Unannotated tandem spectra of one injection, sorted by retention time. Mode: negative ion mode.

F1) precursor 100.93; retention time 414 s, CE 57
99.93	100
100.93	5
100.93	5
99.95	1

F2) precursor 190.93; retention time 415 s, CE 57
102.95	100
146.94	52
87.93	24
123.95	23
103.92	20
61.99	8
145.86	7
146.90	6

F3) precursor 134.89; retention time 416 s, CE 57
134.89	100
99.93	20
134.87	14
134.93	2

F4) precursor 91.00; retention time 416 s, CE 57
71.98	100
80.45	95
51.84	74

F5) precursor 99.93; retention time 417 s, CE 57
99.93	100
99.90	1

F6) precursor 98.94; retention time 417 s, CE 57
98.95	100
98.91	53
98.97	53
98.94	37
78.97	35

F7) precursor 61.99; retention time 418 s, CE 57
61.99	100

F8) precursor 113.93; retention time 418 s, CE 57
97.93	100
113.93	27
75.79	12
112.04	11
105.12	10
75.88	10
55.46	9

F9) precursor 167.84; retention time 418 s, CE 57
132.87	100
167.84	13

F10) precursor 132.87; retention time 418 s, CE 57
132.87	100
132.90	22
115.92	12
97.93	6
133.07	2
99.93	2
77.86	2
78.49	2
72.22	2
104.43	2
85.51	2

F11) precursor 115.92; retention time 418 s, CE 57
99.93	100
115.92	32
98.02	13
116.03	8
73.03	8
53.68	5
87.15	4
56.01	4
69.51	4
75.57	4
63.39	4

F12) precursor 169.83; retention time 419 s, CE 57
134.87	100
132.87	34
169.83	20

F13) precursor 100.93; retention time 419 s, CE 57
99.93	100
100.93	5
100.93	4

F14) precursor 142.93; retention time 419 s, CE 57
113.93	100
99.93	31
97.93	14
109.96	10
136.67	9
72.16	8
65.41	8

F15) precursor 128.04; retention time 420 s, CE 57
128.04	100
113.37	4

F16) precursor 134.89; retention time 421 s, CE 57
134.89	100
134.87	25
99.93	24

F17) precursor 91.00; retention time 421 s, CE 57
91.03	100
75.79	91
83.98	78
57.22	77
59.05	75
51.59	73
56.43	72
55.06	69

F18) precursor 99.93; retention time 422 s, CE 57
99.93	100
99.95	2

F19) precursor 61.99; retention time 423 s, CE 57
61.99	100

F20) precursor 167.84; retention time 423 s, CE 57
132.87	100
167.84	16

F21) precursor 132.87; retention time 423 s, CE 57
132.87	100
132.90	26
115.92	14
133.07	4
97.93	4
57.64	2
121.74	2
62.83	2
57.41	2
69.94	2
84.37	2

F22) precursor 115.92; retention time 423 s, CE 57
99.93	100
115.92	46
73.03	14
98.02	10
72.05	8
116.04	5
53.60	4
115.96	4
67.63	4
98.50	4

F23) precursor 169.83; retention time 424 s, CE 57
134.87	100
132.87	32
169.83	19

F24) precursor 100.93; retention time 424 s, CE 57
99.93	100
100.93	5
100.93	4

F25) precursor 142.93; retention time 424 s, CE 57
113.93	100
99.93	37
97.93	14
90.24	9
125.30	9
142.93	9
104.91	8
53.35	8
75.23	8
58.01	8
105.53	8
58.47	7

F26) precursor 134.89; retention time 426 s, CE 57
134.89	100
99.93	25
134.87	19
134.93	1
100.93	1

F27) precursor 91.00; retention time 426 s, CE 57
52.13	100
62.15	73
57.11	65
72.28	63

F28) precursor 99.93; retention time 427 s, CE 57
99.93	100

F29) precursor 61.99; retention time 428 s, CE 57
61.99	100

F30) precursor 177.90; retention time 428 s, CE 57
177.90	100
99.93	24
100.93	2
177.94	2
177.86	1
159.89	1
124.16	1
129.34	1

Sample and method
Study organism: Eggerthella lenta
Instrument: Thermo Q Exactive HF hybrid Orbitrap
Sample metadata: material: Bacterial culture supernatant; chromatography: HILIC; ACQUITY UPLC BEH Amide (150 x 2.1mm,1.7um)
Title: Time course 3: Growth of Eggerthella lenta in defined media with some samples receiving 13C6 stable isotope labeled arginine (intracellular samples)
